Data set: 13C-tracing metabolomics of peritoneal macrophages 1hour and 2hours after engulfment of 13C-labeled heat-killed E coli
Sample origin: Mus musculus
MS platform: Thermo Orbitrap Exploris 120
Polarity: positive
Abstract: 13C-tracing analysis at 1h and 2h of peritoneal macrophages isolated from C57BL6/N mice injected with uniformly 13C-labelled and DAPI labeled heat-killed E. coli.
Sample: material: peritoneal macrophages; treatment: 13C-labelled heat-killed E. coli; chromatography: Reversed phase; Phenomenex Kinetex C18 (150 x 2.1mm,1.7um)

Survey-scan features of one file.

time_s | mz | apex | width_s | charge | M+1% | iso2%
102 | 770.401 | 8.2e5 | 1 | 1 | 52 | -
102 | 660.487 | 8.1e5 | 1 | 1 | 31 | 9
102 | 578.428 | 7.4e5 | 1 | - | - | -
102 | 578.177 | 6.4e5 | 1 | 2 | 52 | -
102 | 578.553 | 5.5e5 | 1 | - | - | -
102 | 661.346 | 4.3e5 | 1 | - | - | -
102 | 924.680 | 4.1e5 | 1 | - | - | -
102 | 924.880 | 3.7e5 | 1 | - | - | -
102 | 679.211 | 3.4e5 | 1 | - | - | -
102 | 924.479 | 3.2e5 | 1 | - | - | -
102 | 646.628 | 3.2e5 | 1 | - | - | -
102 | 679.067 | 3.1e5 | 1 | - | - | -
102 | 681.213 | 3.1e5 | 1 | - | - | -
102 | 681.070 | 3.0e5 | 1 | - | - | -
102 | 794.413 | 2.9e5 | 1 | - | - | -
102 | 646.771 | 2.9e5 | 1 | - | - | -
102 | 754.231 | 2.9e5 | 1 | - | - | -
102 | 792.078 | 2.8e5 | 1 | - | - | -
102 | 678.924 | 2.8e5 | 1 | - | - | -
102 | 662.775 | 2.8e5 | 1 | - | - | -
102 | 680.926 | 2.7e5 | 1 | - | - | -
102 | 773.070 | 2.7e5 | 1 | - | - | -
102 | 578.052 | 2.6e5 | 1 | - | - | -
102 | 662.919 | 2.6e5 | 1 | - | - | -
102 | 791.911 | 2.6e5 | 1 | 3 | 112 | -
102 | 646.484 | 2.5e5 | 1 | - | - | -
102 | 925.081 | 2.4e5 | 1 | - | - | -
102 | 794.247 | 2.2e5 | 1 | 3 | 99 | -
102 | 773.237 | 2.2e5 | 1 | - | - | -
102 | 679.354 | 2.1e5 | 1 | - | - | -
102 | 794.748 | 2.0e5 | 1 | - | - | -
102 | 681.356 | 2.0e5 | 1 | - | - | -
102 | 565.925 | 2.0e5 | 1 | - | - | -
102 | 566.050 | 1.9e5 | 1 | - | - | -
102 | 792.412 | 1.8e5 | 1 | - | - | -
102 | 646.914 | 1.7e5 | 1 | - | - | -
102 | 754.064 | 1.7e5 | 1 | 3 | 116 | -
102 | 565.799 | 1.6e5 | 1 | 2 | 46 | -
102 | 578.803 | 1.6e5 | 1 | - | - | -
102 | 663.062 | 1.5e5 | 1 | - | - | -
102 | 925.281 | 1.4e5 | 1 | - | - | -
102 | 924.279 | 1.3e5 | 1 | - | - | -
102 | 596.062 | 1.3e5 | 1 | - | - | -
102 | 642.479 | 1.3e5 | 1 | - | - | -
102 | 73.420 | 1.3e5 | 1 | - | - | -
102 | 646.341 | 1.3e5 | 1 | - | - | -
102 | 749.558 | 1.1e5 | 1 | - | - | -
102 | 73.436 | 1.1e5 | 1 | - | - | -
102 | 263.684 | 1.1e5 | 1 | - | - | -
102 | 647.057 | 1.0e5 | 1 | - | - | -
102 | 681.499 | 1.0e5 | 1 | - | - | -
102 | 85.638 | 1.0e5 | 1 | - | - | -
102 | 73.404 | 1.0e5 | 1 | - | - | -
102 | 670.922 | 9.9e4 | 1 | - | - | -
102 | 85.656 | 9.5e4 | 1 | - | - | -
102 | 794.079 | 9.3e4 | 1 | - | - | -
102 | 680.783 | 9.2e4 | 1 | - | - | -
102 | 519.848 | 9.0e4 | 1 | - | - | -
102 | 453.593 | 8.9e4 | 1 | - | - | -
102 | 606.322 | 8.9e4 | 1 | - | - | -
102 | 596.312 | 8.4e4 | 1 | - | - | -
102 | 565.676 | 8.1e4 | 1 | - | - | -
102 | 594.184 | 7.8e4 | 1 | 2 | 73 | -
102 | 578.929 | 7.3e4 | 1 | - | - | -
102 | 73.451 | 7.1e4 | 1 | - | - | -
102 | 753.898 | 7.1e4 | 1 | - | - | -
102 | 519.991 | 6.1e4 | 1 | - | - | -
102 | 706.201 | 6.0e4 | 1 | - | - | -
102 | 263.935 | 5.9e4 | 1 | - | - | -
102 | 773.738 | 5.6e4 | 1 | - | - | -
102 | 351.243 | 5.3e4 | 1 | - | - | -
102 | 242.175 | 5.3e4 | 1 | - | - | -
102 | 751.728 | 5.1e4 | 1 | - | - | -
102 | 644.482 | 4.9e4 | 1 | - | - | -
102 | 510.262 | 4.0e4 | 1 | - | - | -
102 | 594.059 | 3.6e4 | 1 | - | - | -
102 | 457.046 | 3.6e4 | 1 | - | - | -
102 | 584.972 | 1.3e5 | 1 | - | - | -
102 | 706.535 | 1.3e5 | 1 | - | - | -
102 | 706.368 | 1.1e5 | 1 | 3 | 104 | -
102 | 585.140 | 9.1e4 | 1 | - | - | -
102 | 649.725 | 8.6e4 | 1 | - | - | -
102 | 252.678 | 7.9e4 | 1 | - | - | -
102 | 541.940 | 7.4e4 | 1 | - | - | -
102 | 701.766 | 7.4e4 | 1 | - | - | -
102 | 605.745 | 7.3e4 | 1 | - | - | -
102 | 456.645 | 7.2e4 | 1 | - | - | -
102 | 541.773 | 6.8e4 | 1 | - | - | -
102 | 706.869 | 6.6e4 | 1 | - | - | -
102 | 587.308 | 5.0e4 | 1 | - | - | -
102 | 596.438 | 4.1e4 | 1 | - | - | -
102 | 585.474 | 3.9e4 | 1 | - | - | -
102 | 647.201 | 3.6e4 | 1 | - | - | -
102 | 499.772 | 2.5e5 | 1 | - | - | -
102 | 588.121 | 1.6e5 | 1 | - | - | -
102 | 399.818 | 1.3e5 | 1 | - | - | -
102 | 705.544 | 1.3e5 | 1 | - | - | -
102 | 400.219 | 8.5e4 | 1 | - | - | -
102 | 587.787 | 7.8e4 | 1 | - | - | -
102 | 293.191 | 6.7e4 | 1 | - | - | -
